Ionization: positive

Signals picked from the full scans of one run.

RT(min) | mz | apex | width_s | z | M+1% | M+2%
6.66 | 139.969 | 1.8e1 | 4 | - | - | -
6.66 | 115.962 | 1.6e1 | 5 | - | - | -
6.67 | 110.021 | 3.0e1 | 16 | - | - | -
6.72 | 258.887 | 1.1e1 | 6 | - | - | -
6.73 | 111.982 | 2.1e1 | 7 | - | - | -
6.77 | 128.953 | 4.7e1 | 4 | - | - | -
6.77 | 303.885 | 1.2e1 | 3 | - | - | -
6.77 | 117.961 | 1.2e1 | 4 | - | - | -
6.81 | 128.956 | 5.4e1 | 55 | - | - | -
6.81 | 155.003 | 3.9e1 | 10 | - | - | -
6.82 | 130.970 | 4.2e1 | 14 | - | - | -
6.82 | 111.987 | 2.4e1 | 5 | - | - | -
6.83 | 241.889 | 1.5e1 | 6 | - | - | -
6.84 | 201.014 | 3.5e1 | 10 | - | - | -
6.84 | 461.334 | 1.1e1 | 6 | - | - | -
6.85 | 102.094 | 2.5e1 | 22 | - | - | -
6.85 | 169.983 | 2.5e1 | 3 | - | - | -
6.86 | 186.965 | 3.6e1 | 7 | - | - | -
6.86 | 111.518 | 1.1e1 | 3 | - | - | -
6.88 | 112.016 | 3.1e1 | 4 | - | - | -
6.88 | 171.997 | 1.4e1 | 4 | - | - | -
6.89 | 182.985 | 3.5e1 | 10 | - | - | -
6.93 | 128.956 | 5.1e1 | 4 | - | - | -
6.93 | 143.967 | 1.7e1 | 7 | - | - | -
6.93 | 110.021 | 2.4e1 | 7 | - | - | -
6.94 | 111.986 | 2.1e1 | 8 | - | - | -
6.97 | 142.963 | 1.3e1 | 5 | - | - | -
6.99 | 100.510 | 1.8e1 | 25 | - | - | -
7.01 | 186.957 | 2.7e1 | 5 | - | - | -
7.03 | 182.984 | 4.7e1 | 8 | - | - | -
7.04 | 139.995 | 1.4e1 | 5 | - | - | -
7.04 | 185.986 | 2.0e1 | 6 | - | - | -
7.05 | 155.000 | 3.9e1 | 19 | - | - | -
7.05 | 110.020 | 2.2e1 | 11 | - | - | -
7.05 | 145.938 | 1.1e1 | 5 | - | - | -
7.06 | 111.525 | 1.0e1 | 3 | - | - | -
7.07 | 139.987 | 1.9e1 | 9 | - | - | -
7.07 | 143.967 | 1.2e1 | 5 | - | - | -
7.08 | 128.955 | 5.1e1 | 16 | - | - | -
7.08 | 169.978 | 1.6e1 | 6 | - | - | -
7.10 | 241.883 | 1.6e1 | 3 | - | - | -
7.11 | 111.522 | 1.4e1 | 6 | - | - | -
7.11 | 712.216 | 1.4e1 | 3 | - | - | -
7.12 | 267.077 | 2.6e1 | 3 | - | - | -
7.12 | 474.153 | 1.2e1 | 3 | - | - | -
7.13 | 159.966 | 1.1e1 | 6 | - | - | -
7.14 | 149.137 | 4.2e1 | 3 | - | - | -
7.14 | 367.193 | 2.2e1 | 4 | - | - | -
7.14 | 135.115 | 1.9e1 | 4 | - | - | -
7.14 | 387.145 | 1.6e1 | 4 | - | - | -
7.15 | 177.135 | 1.8e1 | 4 | - | - | -
7.15 | 382.156 | 1.5e1 | 3 | - | - | -
7.16 | 115.969 | 2.7e1 | 18 | - | - | -
7.16 | 163.042 | 1.5e1 | 6 | - | - | -
7.16 | 475.346 | 1.4e1 | 5 | - | - | -
7.16 | 885.221 | 1.2e1 | 4 | - | - | -
7.19 | 497.145 | 2.8e1 | 8 | - | - | -
7.20 | 201.012 | 3.2e1 | 10 | - | - | -
7.23 | 201.019 | 2.6e1 | 6 | - | - | -
7.24 | 128.954 | 5.6e1 | 24 | - | - | -
7.25 | 130.970 | 4.5e1 | 19 | - | - | -
7.26 | 182.990 | 3.1e1 | 5 | - | - | -
7.29 | 115.966 | 1.9e1 | 7 | - | - | -
7.31 | 241.891 | 1.6e1 | 4 | - | - | -
7.32 | 490.153 | 1.7e1 | 3 | - | - | -
7.32 | 169.978 | 1.5e1 | 6 | - | - | -
7.33 | 226.182 | 3.1e1 | 4 | - | - | -
7.35 | 155.002 | 4.9e1 | 6 | - | - | -
7.36 | 130.971 | 4.5e1 | 5 | - | - | -
7.37 | 111.520 | 1.4e1 | 4 | - | - | -
7.37 | 241.888 | 1.7e1 | 4 | - | - | -
7.38 | 155.005 | 4.4e1 | 9 | - | - | -
7.40 | 112.957 | 1.5e1 | 4 | - | - | -
7.41 | 156.977 | 1.2e1 | 6 | - | - | -
7.42 | 169.985 | 3.0e1 | 4 | - | - | -
7.42 | 171.996 | 1.5e1 | 7 | - | - | -
7.43 | 185.987 | 1.8e1 | 8 | - | - | -
7.45 | 139.991 | 1.3e1 | 4 | - | - | -
7.48 | 102.093 | 2.9e1 | 23 | - | - | -
7.48 | 184.982 | 1.2e1 | 7 | - | - | -
7.48 | 142.962 | 1.1e1 | 9 | - | - | -
7.48 | 165.132 | 3.9e1 | 9 | - | - | -
7.48 | 147.121 | 3.7e1 | 5 | - | - | -
7.48 | 491.323 | 1.2e1 | 4 | - | - | -
7.50 | 111.988 | 2.4e1 | 2 | - | - | -
7.51 | 143.963 | 1.2e1 | 4 | - | - | -
7.52 | 111.522 | 1.4e1 | 10 | - | - | -
7.52 | 169.981 | 1.1e1 | 2 | - | - | -
7.53 | 296.240 | 4.8e1 | 2 | - | - | -
7.53 | 719.399 | 2.1e1 | 4 | - | - | -
7.53 | 241.894 | 1.9e1 | 7 | - | - | -
7.54 | 717.407 | 6.0e1 | 4 | - | - | -
7.54 | 713.402 | 1.1e1 | 3 | - | - | -
7.55 | 718.426 | 2.5e1 | 3 | - | - | -
7.55 | 167.147 | 1.4e1 | 5 | - | - | -
7.55 | 1097.567 | 1.2e1 | 5 | - | - | -
7.55 | 171.106 | 1.2e1 | 3 | - | - | -
7.56 | 149.135 | 5.7e1 | 4 | - | - | -
7.56 | 389.168 | 2.7e1 | 4 | - | - | -
7.56 | 135.122 | 2.1e1 | 3 | - | - | -
